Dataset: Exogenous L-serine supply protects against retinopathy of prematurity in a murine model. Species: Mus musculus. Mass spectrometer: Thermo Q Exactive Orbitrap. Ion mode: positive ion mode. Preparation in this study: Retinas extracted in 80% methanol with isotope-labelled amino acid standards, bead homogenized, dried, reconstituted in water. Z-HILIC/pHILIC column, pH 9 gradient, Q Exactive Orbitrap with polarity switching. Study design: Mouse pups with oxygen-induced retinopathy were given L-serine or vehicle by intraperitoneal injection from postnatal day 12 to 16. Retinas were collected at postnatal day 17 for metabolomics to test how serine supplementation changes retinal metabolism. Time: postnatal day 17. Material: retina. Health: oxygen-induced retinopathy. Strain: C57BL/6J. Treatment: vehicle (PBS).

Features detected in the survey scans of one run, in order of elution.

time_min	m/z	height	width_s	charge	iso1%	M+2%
7.19	296.069	9.8e4	16	-	-	-
7.19	136.037	7.4e4	6	-	-	-
7.19	215.138	7.1e4	20	-	-	-
7.19	84.738	5.4e4	17	-	-	-
7.19	134.008	3.3e4	18	-	-	-
7.19	237.086	2.8e4	12	-	-	-
7.19	296.063	2.7e4	12	-	-	-
7.22	146.081	9.9e4	161	-	-	-
7.22	311.147	5.8e4	11	-	-	-
7.22	84.739	5.3e4	17	-	-	-
7.22	170.969	3.9e4	13	-	-	-
7.22	132.964	3.5e4	108	-	-	-
7.22	575.050	3.2e4	9	-	-	-
7.22	88.467	2.5e4	12	-	-	-
7.24	86.060	1.5e5	22	-	-	-
7.24	232.216	8.1e4	26	-	-	-
7.24	212.102	4.4e4	14	-	-	-
7.24	78.365	3.6e4	12	-	-	-
7.24	115.549	2.8e4	18	-	-	-
7.24	462.199	2.7e4	13	-	-	-
7.24	136.958	2.7e4	20	-	-	-
7.26	114.055	2.5e5	18	1	7	-
7.26	147.010	1.2e5	70	-	-	-
7.26	122.087	5.6e4	16	-	-	-
7.26	72.045	5.2e4	11	-	-	-
7.26	254.090	3.6e4	16	-	-	-
7.26	105.070	3.0e4	17	-	-	-
7.26	353.872	2.8e4	13	-	-	-
7.28	129.131	7.5e4	7	-	-	-
7.28	168.090	6.8e4	16	-	-	-
7.28	123.084	4.8e4	41	-	-	-
7.28	150.054	3.0e4	17	-	-	-
7.28	78.367	2.7e4	11	-	-	-
7.28	130.086	2.5e4	42	-	-	-
7.28	239.102	2.5e4	22	-	-	-
7.30	91.055	2.7e5	16	-	-	-
7.30	120.057	2.1e5	8	1	10	-
7.30	140.079	7.9e4	17	-	-	-
7.30	130.966	6.1e4	54	-	-	-
7.30	238.110	5.2e4	12	-	-	-
7.30	226.023	3.0e4	17	-	-	-
7.30	110.073	2.6e4	14	-	-	-
7.33	149.059	2.3e5	16	-	-	-
7.33	103.955	1.4e5	16	-	-	-
7.33	107.049	1.2e5	16	-	-	-
7.33	144.080	1.2e5	17	-	-	-
7.33	244.063	6.5e4	18	-	-	-
7.33	326.145	6.2e4	17	-	-	-
7.33	152.107	5.6e4	13	-	-	-
7.33	174.106	3.4e4	14	-	-	-
7.35	131.049	2.1e5	16	-	-	-
7.35	158.081	1.3e5	17	-	-	-
7.35	158.089	8.6e4	14	-	-	-
7.35	114.073	7.5e4	13	-	-	-
7.35	121.078	6.3e4	17	-	-	-
7.35	98.078	5.6e4	18	-	-	-
7.35	167.083	5.2e4	17	-	-	-
7.35	188.067	5.1e4	14	-	-	-
7.35	119.073	4.8e4	12	-	-	-
7.35	245.149	2.9e4	31	-	-	-
7.35	302.170	2.4e4	17	-	-	-
7.37	124.085	2.7e5	16	-	-	-
7.37	93.070	4.4e4	16	-	-	-
7.37	121.065	3.3e4	14	-	-	-
7.37	127.098	3.1e4	14	-	-	-
7.39	110.078	6.6e4	17	-	-	-
7.39	190.085	4.8e4	18	-	-	-
7.39	220.077	4.4e4	17	-	-	-
7.39	145.979	3.1e4	108	-	-	-
7.41	120.056	1.8e5	16	-	-	-
7.41	210.049	8.4e4	19	-	-	-
7.41	102.047	5.0e4	14	-	-	-
7.41	77.039	2.5e4	10	-	-	-
7.43	190.107	1.9e5	234	-	-	-
7.43	98.072	1.4e5	5	-	-	-
7.43	73.077	1.1e5	5	-	-	-
7.43	206.101	1.0e5	15	-	-	-
7.43	182.103	6.5e4	5	-	-	-
7.43	75.056	6.0e4	6	-	-	-
7.43	139.017	4.2e4	35	-	-	-
7.43	100.051	2.4e4	20	-	-	-
7.45	184.060	8.6e4	13	-	-	-
7.45	239.000	7.5e4	19	-	-	-
7.45	281.047	6.4e4	19	-	-	-
7.45	202.070	3.1e4	14	-	-	-
7.45	228.083	2.4e4	15	-	-	-
7.47	181.052	8.0e4	15	-	-	-
7.47	257.052	7.1e4	13	-	-	-
7.47	192.068	4.2e4	18	-	-	-
7.47	263.037	2.9e4	18	-	-	-
7.50	241.078	2.7e5	13	1	7	-
7.50	103.955	1.3e5	5	-	-	-
7.50	166.126	5.3e4	8	-	-	-
7.50	137.080	4.3e4	10	-	-	-
7.50	413.140	3.8e4	12	-	-	-
7.50	145.014	3.7e4	8	-	-	-
7.50	234.079	2.8e4	13	-	-	-
7.50	112.073	2.5e4	7	-	-	-
7.52	120.011	1.7e5	18	-	-	-
7.52	229.049	1.3e5	13	-	-	-
7.52	194.047	5.1e4	12	-	-	-
7.54	171.076	1.3e5	18	1	8	-
7.54	235.060	8.9e4	10	-	-	-
7.54	221.095	6.2e4	12	-	-	-
7.54	176.037	3.0e4	10	-	-	-
7.56	103.955	1.1e5	7	-	-	-
7.56	76.040	5.9e4	11	-	-	-
7.56	388.134	5.7e4	7	-	-	-
7.56	159.047	5.0e4	12	-	-	-
7.56	177.057	4.2e4	7	-	-	-
7.56	118.050	3.6e4	9	-	-	-
7.56	410.116	2.7e4	9	-	-	-
7.58	228.097	2.2e5	18	-	-	-
7.58	137.015	2.2e5	9	-	-	-
7.58	427.107	4.8e4	5	-	-	-
7.58	113.048	3.1e4	11	-	-	-
7.58	313.051	3.0e4	14	-	-	-
7.61	110.071	2.8e5	5	-	-	-
7.61	122.071	2.5e5	5	-	-	-
7.61	97.076	2.4e5	5	-	-	-
7.61	112.087	2.0e5	5	-	-	-
7.61	137.081	1.6e5	11	-	-	-
7.61	140.081	1.5e5	7	-	-	-
7.61	83.061	1.1e5	9	-	-	-
7.61	126.066	1.0e5	21	-	-	-
7.61	125.082	1.0e5	5	-	-	-
7.61	139.123	9.1e4	5	-	-	-
7.61	99.056	8.2e4	5	-	-	-
7.61	111.055	7.9e4	5	-	-	-
7.61	128.082	7.5e4	7	-	-	-
7.61	136.087	7.4e4	5	-	-	-
7.61	113.071	7.4e4	7	-	-	-
7.61	151.097	7.3e4	5	-	-	-
7.61	100.112	7.1e4	12	-	-	-
7.61	95.061	6.7e4	7	-	-	-
7.61	152.081	6.5e4	5	-	-	-
7.61	85.076	6.3e4	5	-	-	-
7.61	156.076	5.5e4	5	-	-	-
7.61	138.066	5.2e4	5	-	-	-
7.61	109.076	5.2e4	5	-	-	-
7.61	166.097	5.2e4	5	-	-	-
7.61	123.066	4.9e4	7	-	-	-
7.61	141.138	4.6e4	39	-	-	-
7.61	108.056	3.3e4	5	-	-	-
7.61	170.064	3.2e4	27	-	-	-
7.61	148.086	3.1e4	8	-	-	-
7.61	160.133	2.7e4	14	-	-	-
7.61	96.056	2.6e4	9	-	-	-
7.63	136.064	4.8e4	9	-	-	-
7.63	509.159	2.7e4	7	-	-	-
7.65	206.024	4.1e4	14	-	-	-
7.65	229.100	3.0e4	18	-	-	-
7.65	297.143	2.7e4	16	-	-	-
7.67	127.073	2.6e5	14	-	-	-
7.67	496.177	1.5e5	8	1	26	-
7.67	155.154	2.7e4	19	-	-	-
7.69	137.491	3.2e4	6	-	-	-
7.72	390.161	2.0e5	19	-	-	-
7.72	395.153	4.5e4	10	-	-	-
7.72	382.146	3.0e4	17	-	-	-
7.72	601.088	2.8e4	10	-	-	-
7.72	138.029	2.7e4	17	-	-	-
7.72	457.203	2.4e4	15	-	-	-
7.74	102.066	5.0e4	14	-	-	-
7.74	137.070	3.8e4	18	-	-	-
7.74	115.075	3.0e4	19	-	-	-
7.74	357.187	2.6e4	16	-	-	-
7.76	84.740	2.7e4	8	-	-	-
7.76	190.082	2.7e4	14	-	-	-
7.78	174.148	1.2e5	16	-	-	-
7.78	94.040	1.2e5	19	-	-	-
7.78	599.089	6.5e4	13	-	-	-
7.78	120.039	2.9e4	10	-	-	-
7.78	258.108	2.6e4	16	-	-	-
7.80	136.602	3.6e4	21	-	-	-
7.80	391.164	3.2e4	19	-	-	-
7.80	401.129	2.4e4	16	-	-	-
7.82	269.006	6.6e4	13	-	-	-
7.82	136.037	3.6e4	13	-	-	-
7.82	78.366	3.1e4	9	-	-	-
7.84	270.084	1.1e5	19	-	-	-
7.84	120.019	4.7e4	18	-	-	-
7.84	136.605	4.2e4	10	-	-	-
7.84	284.098	3.9e4	14	-	-	-
7.84	137.487	3.8e4	10	-	-	-
7.84	209.091	3.5e4	17	-	-	-
7.84	78.366	3.1e4	12	-	-	-
7.84	174.076	2.5e4	16	-	-	-
7.86	560.153	2.4e5	22	1	19	-
7.86	314.145	1.4e5	16	1	14	-
7.86	372.150	5.9e4	19	-	-	-
7.86	372.035	4.0e4	19	-	-	-
7.86	84.739	3.6e4	13	-	-	-
7.86	577.122	3.0e4	8	-	-	-
7.86	100.656	2.9e4	9	-	-	-
7.86	88.468	2.7e4	12	-	-	-
7.86	242.113	2.4e4	16	-	-	-
7.88	138.030	2.8e4	14	-	-	-
7.91	233.112	8.0e4	11	-	-	-
7.91	400.181	4.1e4	11	-	-	-
